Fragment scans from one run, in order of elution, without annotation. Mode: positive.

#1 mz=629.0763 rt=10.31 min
Mz <- c(99.076, 108.082, 115.070, 117.086, 157.115, 175.126, 233.167, 313.184, 389.233, 409.251, 433.258, 438.765, 447.275, 467.286, 505.315, 563.352, 621.391, 629.067)
abundance <- c(5, 4, 4, 11, 4, 6, 6, 5, 7, 4, 4, 3, 9, 4, 5, 7, 8, 100)

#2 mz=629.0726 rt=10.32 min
Mz <- c(108.081, 117.086, 157.116, 331.201, 371.223, 380.230, 380.734, 389.235, 409.251, 438.268, 447.277, 467.285, 496.306, 505.312, 563.352, 564.362, 621.393, 629.069)
abundance <- c(3, 5, 3, 3, 3, 3, 3, 5, 5, 6, 6, 4, 3, 6, 6, 3, 6, 100)

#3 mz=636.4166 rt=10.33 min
Mz <- c(99.075, 117.087, 351.208, 371.232, 373.221, 375.219, 389.234, 402.245, 402.742, 409.252, 431.260, 433.259, 438.271, 447.277, 489.308, 489.805, 491.296, 505.316)
abundance <- c(73, 67, 84, 71, 64, 100, 74, 76, 65, 67, 68, 75, 71, 81, 73, 71, 98, 86)

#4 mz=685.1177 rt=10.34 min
Mz <- c(115.071, 117.086, 133.081, 175.127, 347.193, 389.236, 405.234, 409.252, 417.250, 417.754, 424.256, 438.271, 446.269, 447.278, 463.272, 475.288, 505.317, 563.358)
abundance <- c(44, 77, 39, 44, 40, 57, 45, 53, 56, 38, 51, 64, 45, 60, 55, 100, 57, 40)

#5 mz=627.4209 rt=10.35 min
Mz <- c(117.088, 175.127, 233.165, 351.213, 371.230, 380.229, 389.238, 390.241, 409.252, 438.272, 447.277, 467.790, 496.816, 505.318, 563.356, 621.397, 622.398, 624.010)
abundance <- c(34, 44, 40, 31, 33, 30, 61, 32, 53, 43, 100, 31, 31, 74, 48, 63, 40, 33)

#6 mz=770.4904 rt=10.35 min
Mz <- c(117.087, 157.116, 175.128, 191.123, 233.170, 349.177, 380.226, 389.235, 447.270, 454.266, 467.289, 476.279, 489.300, 505.302, 563.351, 692.109, 737.473, 770.492)
abundance <- c(4, 3, 4, 3, 4, 3, 4, 6, 5, 3, 4, 4, 4, 3, 5, 3, 5, 100)

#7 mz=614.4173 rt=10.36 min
Mz <- c(87.041, 99.076, 101.056, 108.082, 115.071, 117.086, 157.117, 175.128, 186.117, 233.165, 313.187, 331.198, 389.238, 429.268, 447.280, 505.320, 545.341, 563.357)
abundance <- c(30, 27, 31, 100, 47, 82, 33, 80, 29, 41, 30, 29, 75, 35, 53, 60, 27, 41)

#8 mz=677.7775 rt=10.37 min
Mz <- c(108.082, 115.072, 117.088, 175.128, 313.191, 380.233, 389.239, 405.234, 409.254, 424.262, 447.280, 453.279, 467.300, 482.302, 505.322, 593.366, 621.403, 677.775)
abundance <- c(2, 3, 5, 3, 2, 3, 4, 2, 2, 4, 4, 3, 2, 3, 4, 2, 4, 100)

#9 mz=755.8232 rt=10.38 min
Mz <- c(87.042, 115.074, 117.089, 255.150, 389.240, 402.252, 424.254, 446.275, 447.282, 477.285, 491.310, 541.324, 570.347, 621.402, 677.774, 678.431, 737.483, 755.821)
abundance <- c(2, 4, 3, 2, 2, 4, 2, 3, 2, 2, 2, 3, 3, 3, 3, 2, 2, 100)

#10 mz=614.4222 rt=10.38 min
Mz <- c(87.041, 99.078, 108.082, 115.073, 117.087, 157.122, 175.128, 215.143, 234.174, 291.210, 314.187, 331.200, 389.242, 447.281, 505.320, 545.349, 563.358, 603.394)
abundance <- c(28, 21, 71, 32, 100, 42, 76, 22, 20, 23, 20, 36, 83, 86, 43, 20, 66, 25)

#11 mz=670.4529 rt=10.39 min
Mz <- c(117.089, 157.119, 331.205, 361.213, 366.221, 380.240, 389.245, 395.242, 409.260, 419.252, 438.279, 447.284, 453.287, 453.788, 477.295, 482.305, 505.327, 651.417)
abundance <- c(89, 81, 57, 72, 90, 62, 80, 71, 82, 100, 72, 81, 78, 56, 60, 79, 82, 69)

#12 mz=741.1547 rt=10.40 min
Mz <- c(87.044, 108.083, 117.088, 157.117, 375.230, 389.244, 431.269, 432.257, 438.280, 461.281, 467.300, 482.307, 490.307, 505.326, 563.359, 583.382, 737.491, 741.152)
abundance <- c(3, 3, 3, 2, 2, 3, 2, 2, 2, 3, 2, 2, 2, 2, 2, 2, 2, 100)

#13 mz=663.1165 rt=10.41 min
Mz <- c(87.044, 108.084, 109.085, 115.074, 117.088, 157.120, 175.131, 233.171, 313.191, 371.232, 373.230, 389.246, 419.251, 431.269, 447.286, 489.307, 505.325, 621.406)
abundance <- c(36, 100, 33, 38, 62, 46, 59, 60, 32, 32, 32, 48, 39, 49, 67, 36, 74, 45)

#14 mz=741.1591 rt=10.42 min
Mz <- c(99.079, 115.075, 117.090, 233.170, 389.252, 409.266, 431.270, 432.262, 433.270, 438.284, 447.288, 461.284, 497.329, 549.357, 563.371, 679.455, 737.499, 741.158)
abundance <- c(3, 2, 2, 2, 2, 2, 2, 2, 2, 2, 3, 2, 2, 2, 2, 2, 2, 100)

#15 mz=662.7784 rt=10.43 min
Mz <- c(108.084, 117.089, 175.131, 233.172, 375.232, 380.243, 409.262, 431.273, 433.273, 447.288, 460.294, 489.311, 491.314, 505.328, 547.353, 564.372, 621.410, 662.774)
abundance <- c(4, 3, 6, 4, 4, 3, 3, 3, 5, 7, 3, 3, 3, 4, 3, 3, 4, 100)

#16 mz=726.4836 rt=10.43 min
Mz <- c(108.085, 115.073, 117.090, 157.121, 175.132, 197.113, 233.171, 389.248, 417.257, 433.271, 445.270, 463.287, 505.332, 563.370, 651.428, 677.775, 709.468, 726.483)
abundance <- c(4, 4, 3, 3, 3, 2, 5, 3, 2, 2, 3, 2, 4, 2, 3, 4, 3, 100)

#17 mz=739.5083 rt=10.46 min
Mz <- c(108.084, 115.074, 117.090, 175.134, 380.243, 432.268, 438.282, 447.289, 490.308, 505.328, 526.335, 563.375, 577.873, 621.413, 679.457, 736.155, 736.485, 737.493)
abundance <- c(49, 47, 76, 51, 61, 66, 56, 81, 77, 61, 61, 56, 50, 100, 48, 65, 52, 69)

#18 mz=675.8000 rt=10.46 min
Mz <- c(117.089, 197.113, 361.218, 373.235, 409.262, 419.260, 424.270, 431.274, 447.291, 453.289, 477.303, 496.323, 505.330, 511.329, 535.345, 593.383, 621.409, 651.425)
abundance <- c(43, 44, 57, 43, 42, 58, 100, 59, 60, 67, 60, 47, 51, 50, 51, 51, 45, 46)

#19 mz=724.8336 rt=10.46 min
Mz <- c(117.090, 186.123, 389.250, 409.264, 410.254, 438.284, 439.275, 447.289, 497.313, 505.328, 526.339, 563.373, 579.372, 613.391, 665.441, 677.448, 677.782, 679.457)
abundance <- c(100, 60, 55, 97, 55, 76, 65, 75, 94, 82, 54, 59, 55, 64, 57, 55, 58, 76)

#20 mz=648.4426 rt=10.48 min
Mz <- c(115.073, 117.091, 175.131, 313.198, 331.211, 380.243, 389.249, 409.266, 409.771, 438.291, 447.293, 448.295, 467.304, 496.326, 505.333, 563.373, 621.412, 648.437)
abundance <- c(3, 4, 5, 4, 3, 5, 5, 3, 3, 4, 6, 4, 4, 3, 5, 4, 4, 100)

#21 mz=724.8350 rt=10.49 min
Mz <- c(117.091, 133.086, 177.108, 313.195, 381.231, 409.263, 410.256, 438.284, 438.786, 439.275, 447.292, 467.306, 467.814, 526.343, 526.841, 563.376, 621.418, 721.486)
abundance <- c(91, 54, 55, 53, 65, 77, 69, 61, 55, 68, 100, 82, 53, 73, 54, 79, 64, 58)

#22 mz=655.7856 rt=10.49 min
Mz <- c(117.091, 186.124, 375.233, 380.242, 389.252, 402.258, 402.758, 409.263, 431.275, 431.779, 433.274, 438.285, 447.288, 460.800, 489.317, 491.317, 505.330, 563.377)
abundance <- c(77, 56, 71, 52, 70, 78, 47, 52, 100, 54, 80, 62, 73, 52, 63, 55, 49, 47)

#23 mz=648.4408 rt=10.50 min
Mz <- c(117.090, 175.132, 313.196, 331.208, 371.239, 380.247, 389.250, 409.266, 409.769, 438.287, 438.786, 447.291, 467.308, 496.327, 505.332, 563.373, 621.416, 648.439)
abundance <- c(5, 3, 3, 4, 2, 3, 5, 4, 2, 5, 2, 10, 2, 3, 6, 5, 6, 100)

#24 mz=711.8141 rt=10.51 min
Mz <- c(115.076, 117.090, 175.132, 233.174, 388.244, 389.247, 405.244, 438.284, 447.289, 467.305, 475.307, 504.322, 505.332, 533.348, 563.376, 621.413, 695.449, 711.813)
abundance <- c(2, 2, 2, 2, 3, 2, 2, 2, 3, 2, 3, 2, 2, 2, 2, 2, 2, 100)

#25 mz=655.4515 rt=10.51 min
Mz <- c(175.132, 233.174, 344.218, 351.225, 373.233, 389.252, 402.258, 409.265, 431.278, 433.274, 438.285, 447.292, 460.298, 489.320, 489.818, 496.324, 505.332, 518.341)
abundance <- c(61, 45, 69, 46, 69, 67, 69, 83, 85, 53, 48, 100, 52, 51, 50, 46, 65, 51)

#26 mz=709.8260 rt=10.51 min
Mz <- c(175.131, 389.249, 409.268, 417.266, 438.285, 446.286, 447.290, 460.293, 467.305, 475.306, 504.326, 504.825, 505.330, 521.329, 563.373, 663.116, 663.449, 679.458)
abundance <- c(65, 62, 62, 58, 59, 66, 100, 52, 72, 51, 65, 56, 76, 63, 71, 52, 52, 97)

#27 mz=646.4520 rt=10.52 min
Mz <- c(117.091, 175.131, 313.196, 351.223, 371.238, 380.246, 389.250, 390.254, 409.263, 409.764, 438.286, 438.785, 447.291, 467.309, 505.329, 563.374, 564.376, 621.417)
abundance <- c(40, 50, 34, 31, 37, 33, 58, 26, 48, 25, 38, 39, 100, 43, 66, 37, 29, 50)

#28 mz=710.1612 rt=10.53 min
Mz <- c(117.091, 175.133, 389.249, 409.269, 417.263, 438.287, 446.283, 447.292, 463.288, 467.306, 475.306, 504.323, 505.332, 533.352, 563.375, 621.415, 679.457, 695.455)
abundance <- c(96, 57, 66, 89, 45, 42, 77, 100, 55, 69, 94, 42, 64, 66, 50, 62, 49, 49)

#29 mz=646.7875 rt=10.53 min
Mz <- c(117.090, 175.133, 313.198, 331.209, 380.246, 389.251, 409.267, 409.766, 438.288, 447.293, 448.293, 467.306, 467.809, 496.327, 505.335, 563.375, 621.419, 622.422)
abundance <- c(30, 32, 33, 40, 40, 60, 38, 30, 43, 62, 28, 47, 37, 54, 100, 68, 61, 34)

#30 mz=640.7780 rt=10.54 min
Mz <- c(117.091, 175.133, 331.208, 371.241, 380.245, 380.743, 389.252, 409.266, 438.285, 447.292, 448.295, 467.309, 496.325, 496.833, 505.334, 525.349, 563.374, 621.416)
abundance <- c(33, 37, 35, 33, 47, 27, 81, 70, 68, 100, 35, 51, 57, 48, 46, 28, 27, 31)

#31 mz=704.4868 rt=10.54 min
Mz <- c(313.198, 380.245, 389.252, 409.263, 417.260, 417.766, 438.286, 445.276, 446.284, 447.294, 475.307, 504.323, 533.348, 562.365, 648.104, 648.442, 648.777, 649.104)
abundance <- c(59, 60, 58, 48, 50, 49, 53, 47, 68, 100, 57, 55, 52, 56, 76, 66, 65, 65)

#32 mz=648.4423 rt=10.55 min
Mz <- c(175.133, 331.209, 351.225, 371.237, 380.246, 380.745, 389.249, 409.268, 438.288, 438.786, 447.292, 467.307, 505.332, 525.348, 563.377, 621.417, 645.673, 648.442)
abundance <- c(2, 2, 3, 2, 3, 2, 3, 3, 4, 2, 5, 3, 3, 2, 3, 4, 2, 100)

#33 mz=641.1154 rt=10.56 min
Mz <- c(117.091, 175.137, 186.127, 233.175, 313.201, 351.227, 380.245, 389.250, 409.267, 409.766, 438.289, 438.792, 447.293, 467.308, 496.326, 496.828, 505.333, 563.379)
abundance <- c(74, 35, 37, 35, 40, 51, 67, 83, 97, 39, 72, 36, 100, 59, 60, 34, 51, 38)

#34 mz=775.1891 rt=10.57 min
Mz <- c(115.074, 117.091, 197.119, 305.150, 381.244, 424.270, 461.293, 491.320, 496.324, 541.344, 576.379, 621.416, 679.464, 697.143, 711.484, 723.480, 726.494, 775.188)
abundance <- c(4, 7, 4, 4, 4, 5, 4, 6, 5, 4, 4, 5, 4, 4, 5, 4, 4, 100)

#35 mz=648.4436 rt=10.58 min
Mz <- c(117.091, 313.200, 371.241, 380.246, 389.253, 409.265, 438.291, 438.789, 447.292, 467.310, 467.815, 496.332, 505.336, 563.376, 564.383, 621.422, 645.675, 648.444)
abundance <- c(2, 2, 1, 2, 4, 3, 3, 2, 5, 2, 2, 2, 3, 2, 1, 4, 2, 100)

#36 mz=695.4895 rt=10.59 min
Mz <- c(117.092, 186.123, 380.247, 409.267, 419.260, 424.272, 438.292, 447.295, 453.295, 477.305, 482.314, 505.335, 563.377, 648.105, 648.442, 648.780, 651.429, 679.457)
abundance <- c(47, 44, 54, 43, 67, 89, 42, 100, 55, 55, 50, 42, 52, 68, 50, 52, 42, 49)

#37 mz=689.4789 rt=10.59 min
Mz <- c(117.091, 361.219, 373.240, 380.245, 389.251, 395.251, 409.267, 419.262, 424.271, 438.287, 447.293, 453.292, 460.302, 467.309, 482.314, 482.816, 496.328, 511.337)
abundance <- c(76, 100, 61, 53, 74, 88, 82, 70, 72, 65, 67, 81, 59, 73, 92, 79, 64, 59)

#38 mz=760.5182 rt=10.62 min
Mz <- c(117.091, 175.133, 186.126, 380.249, 389.251, 447.290, 453.296, 467.307, 468.295, 490.315, 505.330, 519.332, 679.460, 682.468, 696.802, 711.823, 737.506, 760.517)
abundance <- c(4, 3, 3, 2, 3, 3, 3, 3, 3, 3, 3, 3, 3, 2, 4, 3, 3, 100)

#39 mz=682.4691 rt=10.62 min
Mz <- c(117.091, 186.127, 331.211, 375.241, 389.250, 402.259, 409.274, 431.282, 433.280, 447.295, 467.309, 489.323, 491.322, 505.335, 563.380, 621.423, 679.471, 682.467)
abundance <- c(3, 2, 2, 3, 3, 2, 3, 3, 3, 5, 3, 2, 2, 3, 3, 3, 3, 100)

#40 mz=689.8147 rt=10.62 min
Mz <- c(337.716, 366.232, 389.253, 395.256, 408.761, 409.270, 419.262, 424.278, 429.283, 431.280, 447.296, 453.298, 467.308, 477.308, 505.338, 511.335, 540.360, 648.108)
abundance <- c(45, 62, 57, 54, 45, 58, 93, 100, 44, 55, 54, 47, 72, 46, 46, 65, 59, 63)

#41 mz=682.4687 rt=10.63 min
Mz <- c(117.091, 371.240, 373.238, 375.239, 380.249, 389.254, 402.261, 409.267, 431.278, 433.281, 438.288, 447.298, 460.302, 467.308, 489.327, 491.325, 665.450, 682.470)
abundance <- c(3, 2, 2, 2, 3, 2, 3, 3, 3, 2, 2, 4, 3, 2, 3, 3, 2, 100)

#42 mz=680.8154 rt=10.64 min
Mz <- c(117.090, 175.134, 375.240, 380.246, 389.253, 402.261, 409.265, 431.284, 431.786, 433.279, 438.295, 447.291, 460.306, 505.340, 563.385, 621.424, 665.448, 678.128)
abundance <- c(74, 56, 51, 49, 72, 51, 74, 62, 49, 94, 51, 66, 58, 63, 48, 53, 100, 47)

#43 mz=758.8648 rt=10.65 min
Mz <- c(117.091, 313.205, 374.231, 380.246, 403.252, 409.267, 438.798, 447.294, 461.294, 490.813, 505.336, 519.333, 563.380, 621.422, 711.818, 737.501, 755.516, 756.182)
abundance <- c(50, 66, 71, 92, 60, 60, 62, 71, 88, 67, 65, 71, 100, 66, 61, 54, 51, 53)

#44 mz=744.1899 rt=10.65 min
Mz <- c(99.082, 108.086, 117.093, 133.087, 233.177, 371.244, 375.235, 381.236, 453.293, 467.309, 468.299, 497.323, 526.341, 696.811, 697.139, 697.475, 697.818, 740.829)
abundance <- c(27, 34, 29, 33, 29, 26, 28, 38, 27, 50, 29, 28, 28, 64, 100, 78, 31, 30)

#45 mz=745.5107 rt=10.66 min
Mz <- c(117.093, 175.136, 389.254, 391.239, 409.270, 410.257, 417.267, 439.281, 467.308, 496.335, 497.323, 563.383, 621.422, 696.810, 697.141, 697.478, 739.485, 745.511)
abundance <- c(2, 3, 3, 2, 2, 2, 2, 2, 2, 2, 3, 2, 2, 3, 5, 3, 2, 100)

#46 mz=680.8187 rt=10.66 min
Mz <- c(313.202, 375.240, 380.245, 389.256, 402.265, 402.765, 409.270, 431.287, 433.282, 447.295, 460.305, 467.312, 496.339, 505.342, 549.369, 563.387, 621.427, 665.450)
abundance <- c(42, 57, 38, 69, 70, 42, 55, 69, 64, 100, 38, 60, 38, 68, 40, 46, 45, 74)

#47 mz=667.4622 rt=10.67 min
Mz <- c(117.092, 313.202, 380.247, 389.255, 409.270, 409.770, 438.294, 438.798, 447.296, 448.296, 467.309, 496.332, 505.339, 506.340, 525.853, 563.378, 621.420, 667.460)
abundance <- c(7, 3, 7, 5, 3, 2, 4, 3, 6, 2, 5, 3, 6, 3, 3, 4, 4, 100)

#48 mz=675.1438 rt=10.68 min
Mz <- c(117.092, 175.134, 179.121, 313.201, 351.227, 373.240, 389.254, 402.261, 409.268, 431.285, 433.284, 447.297, 460.303, 489.325, 491.324, 505.340, 518.344, 547.371)
abundance <- c(59, 66, 46, 44, 47, 44, 57, 52, 54, 73, 100, 58, 61, 58, 44, 55, 51, 55)

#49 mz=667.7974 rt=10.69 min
Mz <- c(117.092, 175.136, 233.175, 313.201, 331.211, 380.253, 389.254, 409.271, 438.291, 438.789, 447.297, 467.316, 496.337, 503.328, 505.342, 563.384, 621.427, 667.797)
abundance <- c(3, 4, 2, 4, 2, 2, 5, 2, 3, 2, 4, 3, 2, 2, 3, 2, 2, 100)

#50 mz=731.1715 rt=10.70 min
Mz <- c(117.092, 313.202, 373.245, 388.248, 389.255, 402.260, 405.251, 417.265, 447.297, 475.306, 504.832, 505.345, 679.467, 682.139, 682.470, 682.804, 683.147, 731.171)
abundance <- c(2, 2, 2, 2, 2, 2, 2, 3, 2, 2, 2, 2, 2, 2, 3, 5, 3, 100)

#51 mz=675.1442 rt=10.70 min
Mz <- c(115.077, 175.136, 375.239, 380.250, 389.259, 402.267, 409.274, 431.284, 433.281, 438.293, 438.794, 447.300, 460.306, 467.313, 503.325, 505.345, 518.849, 547.365)
abundance <- c(46, 49, 54, 42, 61, 44, 61, 58, 63, 85, 47, 100, 58, 59, 42, 62, 44, 44)

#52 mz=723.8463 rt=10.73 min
Mz <- c(359.229, 388.250, 389.257, 405.254, 417.268, 438.799, 467.310, 475.822, 504.339, 518.350, 525.357, 667.467, 667.801, 668.138, 668.463, 682.143, 682.478, 682.807)
abundance <- c(29, 33, 37, 34, 37, 31, 39, 38, 40, 41, 29, 71, 62, 100, 46, 49, 35, 44)

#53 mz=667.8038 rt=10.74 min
Mz <- c(117.094, 313.205, 351.232, 380.254, 380.756, 389.261, 409.276, 409.775, 438.297, 447.304, 467.320, 496.340, 505.348, 525.860, 563.389, 621.432, 622.435, 667.804)
abundance <- c(1, 2, 2, 3, 2, 3, 3, 2, 4, 4, 2, 3, 3, 2, 3, 2, 1, 100)

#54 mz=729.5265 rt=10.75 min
Mz <- c(117.094, 175.135, 347.211, 359.231, 405.255, 409.274, 417.279, 446.300, 447.301, 496.339, 505.347, 533.359, 563.388, 591.407, 679.476, 682.142, 682.481, 682.812)
abundance <- c(64, 47, 42, 42, 46, 53, 41, 48, 100, 49, 53, 49, 81, 47, 59, 80, 69, 70)

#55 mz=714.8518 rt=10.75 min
Mz <- c(244.173, 380.252, 389.259, 395.764, 424.280, 431.290, 438.292, 447.303, 453.304, 505.348, 511.853, 651.445, 667.469, 667.803, 668.136, 668.466, 709.495, 710.487)
abundance <- c(25, 20, 34, 22, 24, 20, 28, 24, 30, 27, 19, 20, 69, 100, 47, 31, 26, 26)

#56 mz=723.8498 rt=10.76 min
Mz <- c(380.256, 388.254, 389.258, 405.255, 409.272, 417.272, 446.294, 463.298, 467.320, 475.320, 504.338, 533.355, 547.888, 562.875, 667.473, 667.798, 668.139, 682.479)
abundance <- c(29, 29, 30, 44, 31, 52, 57, 29, 34, 47, 29, 44, 30, 31, 89, 100, 67, 37)

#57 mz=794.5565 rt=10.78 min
Mz <- c(177.116, 345.211, 665.447, 667.463, 668.127, 669.132, 682.153, 695.464, 716.174, 716.499, 716.834, 730.839, 731.192, 740.196, 745.519, 745.856, 746.186, 794.552)
abundance <- c(6, 5, 5, 8, 8, 5, 5, 6, 4, 8, 5, 7, 5, 6, 6, 8, 5, 100)

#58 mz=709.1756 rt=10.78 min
Mz <- c(172.112, 373.244, 389.266, 395.259, 409.278, 409.780, 424.290, 438.295, 453.304, 467.320, 482.328, 482.823, 487.327, 511.340, 512.353, 667.469, 667.806, 668.139)
abundance <- c(25, 24, 31, 48, 35, 24, 33, 29, 49, 26, 35, 35, 27, 29, 24, 64, 100, 32)

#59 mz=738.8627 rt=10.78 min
Mz <- c(175.137, 191.131, 380.253, 381.239, 409.281, 438.296, 467.821, 468.312, 667.805, 668.476, 668.813, 681.458, 682.479, 682.816, 716.169, 716.507, 716.838, 717.183)
abundance <- c(18, 21, 20, 26, 18, 18, 22, 23, 36, 24, 17, 19, 18, 47, 100, 53, 44, 22)

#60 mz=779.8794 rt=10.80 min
Mz <- c(99.082, 147.107, 151.091, 429.293, 438.313, 447.317, 475.323, 477.318, 497.338, 548.361, 667.465, 667.811, 668.140, 716.501, 730.845, 731.178, 731.516, 779.882)
abundance <- c(6, 6, 6, 6, 6, 6, 10, 8, 8, 6, 9, 9, 16, 6, 7, 15, 17, 100)

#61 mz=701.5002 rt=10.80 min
Mz <- c(99.080, 108.089, 117.093, 175.138, 344.226, 364.248, 373.251, 389.263, 433.281, 447.303, 489.330, 496.343, 525.366, 547.870, 576.397, 682.143, 682.485, 701.495)
abundance <- c(7, 10, 8, 12, 6, 7, 6, 7, 8, 7, 8, 9, 8, 8, 6, 10, 12, 100)

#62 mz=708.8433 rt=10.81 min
Mz <- c(117.095, 175.135, 313.207, 373.244, 380.256, 395.267, 409.277, 419.273, 424.284, 424.787, 438.300, 453.310, 482.325, 511.349, 535.356, 569.397, 667.472, 667.802)
abundance <- c(100, 51, 50, 38, 43, 44, 57, 61, 51, 38, 55, 71, 70, 57, 43, 46, 58, 61)

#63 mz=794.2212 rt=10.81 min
Mz <- c(177.118, 368.231, 380.262, 432.779, 461.300, 467.329, 493.311, 547.363, 563.385, 570.389, 657.450, 679.475, 716.507, 716.831, 745.534, 745.855, 746.185, 794.222)
abundance <- c(9, 10, 10, 9, 8, 9, 9, 8, 8, 10, 8, 11, 11, 12, 8, 11, 9, 100)

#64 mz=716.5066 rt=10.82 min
Mz <- c(117.096, 389.263, 395.261, 419.274, 424.282, 438.298, 447.306, 453.303, 467.318, 477.316, 482.322, 505.349, 506.354, 511.353, 621.433, 667.800, 709.487, 716.506)
abundance <- c(1, 1, 1, 2, 3, 2, 2, 2, 1, 2, 2, 1, 1, 2, 1, 2, 1, 100)

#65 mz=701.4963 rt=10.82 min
Mz <- c(108.089, 117.092, 175.135, 322.209, 380.253, 402.270, 402.776, 409.272, 409.788, 447.305, 460.808, 467.321, 467.819, 489.329, 505.350, 679.484, 682.485, 701.495)
abundance <- c(4, 5, 4, 3, 5, 3, 4, 4, 3, 5, 3, 3, 3, 4, 3, 4, 3, 100)

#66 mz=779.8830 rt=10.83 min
Mz <- c(99.084, 316.194, 410.275, 431.283, 432.276, 446.301, 511.847, 519.344, 637.433, 667.455, 667.807, 679.482, 730.849, 731.175, 731.517, 768.531, 777.515, 779.881)
abundance <- c(4, 4, 4, 6, 3, 4, 3, 5, 4, 3, 5, 4, 5, 8, 4, 3, 3, 100)

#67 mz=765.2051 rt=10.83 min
Mz <- c(175.136, 191.133, 366.232, 380.247, 402.270, 431.287, 482.330, 489.335, 496.333, 511.341, 667.482, 667.792, 716.170, 716.508, 716.840, 717.502, 754.210, 765.206)
abundance <- c(6, 5, 5, 5, 5, 5, 7, 5, 5, 6, 5, 5, 12, 10, 9, 5, 5, 100)

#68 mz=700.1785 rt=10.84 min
Mz <- c(117.093, 157.126, 175.140, 380.250, 389.264, 409.275, 431.292, 433.285, 438.302, 447.302, 460.314, 489.330, 491.329, 505.344, 554.396, 679.479, 697.158, 697.481)
abundance <- c(95, 51, 70, 74, 88, 58, 94, 80, 100, 60, 56, 48, 76, 53, 52, 70, 55, 58)

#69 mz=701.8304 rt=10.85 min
Mz <- c(175.139, 344.224, 375.246, 380.255, 431.291, 438.296, 438.799, 447.303, 460.814, 467.831, 489.334, 491.333, 505.344, 518.357, 518.863, 665.455, 679.477, 701.831)
abundance <- c(2, 2, 3, 2, 3, 2, 2, 3, 3, 2, 2, 2, 4, 3, 2, 3, 2, 100)

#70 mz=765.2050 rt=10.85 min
Mz <- c(117.096, 233.183, 361.231, 371.245, 410.265, 439.788, 463.294, 467.315, 482.318, 497.835, 511.341, 584.394, 716.174, 716.506, 716.842, 717.177, 717.509, 765.205)
abundance <- c(6, 5, 4, 4, 4, 4, 4, 4, 4, 4, 4, 4, 7, 15, 14, 7, 5, 100)

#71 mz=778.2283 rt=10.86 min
Mz <- c(186.134, 233.181, 432.788, 438.297, 439.788, 468.315, 490.333, 497.831, 519.850, 577.388, 621.433, 679.467, 701.486, 702.170, 716.826, 730.839, 731.523, 774.879)
abundance <- c(49, 50, 60, 46, 46, 47, 46, 48, 52, 52, 50, 46, 59, 61, 68, 100, 88, 57)

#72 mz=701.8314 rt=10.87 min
Mz <- c(175.137, 373.250, 375.246, 389.260, 402.271, 409.276, 438.298, 447.307, 460.314, 467.321, 489.333, 505.349, 518.357, 607.424, 621.432, 665.464, 679.477, 701.832)
abundance <- c(2, 3, 2, 2, 3, 2, 2, 3, 2, 2, 2, 3, 2, 2, 2, 3, 3, 100)

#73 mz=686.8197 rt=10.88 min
Mz <- c(115.077, 175.138, 342.230, 380.255, 389.264, 409.280, 409.783, 410.275, 438.297, 447.307, 467.322, 505.351, 506.358, 621.436, 667.469, 667.807, 679.477, 686.820)
abundance <- c(4, 3, 4, 3, 4, 5, 4, 3, 3, 3, 3, 4, 3, 4, 6, 6, 4, 100)

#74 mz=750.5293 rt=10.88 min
Mz <- c(347.211, 395.767, 405.257, 424.285, 431.287, 446.293, 446.802, 453.310, 467.321, 475.821, 533.360, 651.446, 701.495, 701.830, 702.167, 702.503, 730.853, 750.529)
abundance <- c(6, 4, 5, 6, 6, 5, 5, 6, 6, 6, 5, 5, 14, 18, 14, 6, 7, 100)

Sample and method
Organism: Mus musculus
MS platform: maXis
Sample: treatment: drinking water only (control); treatment stage: Post-treatment; material: feces; method: C18 reverse phase, positive ESI LC-MS/MS; time: day after treatment: d16
Tags: Metabolomics
MassIVE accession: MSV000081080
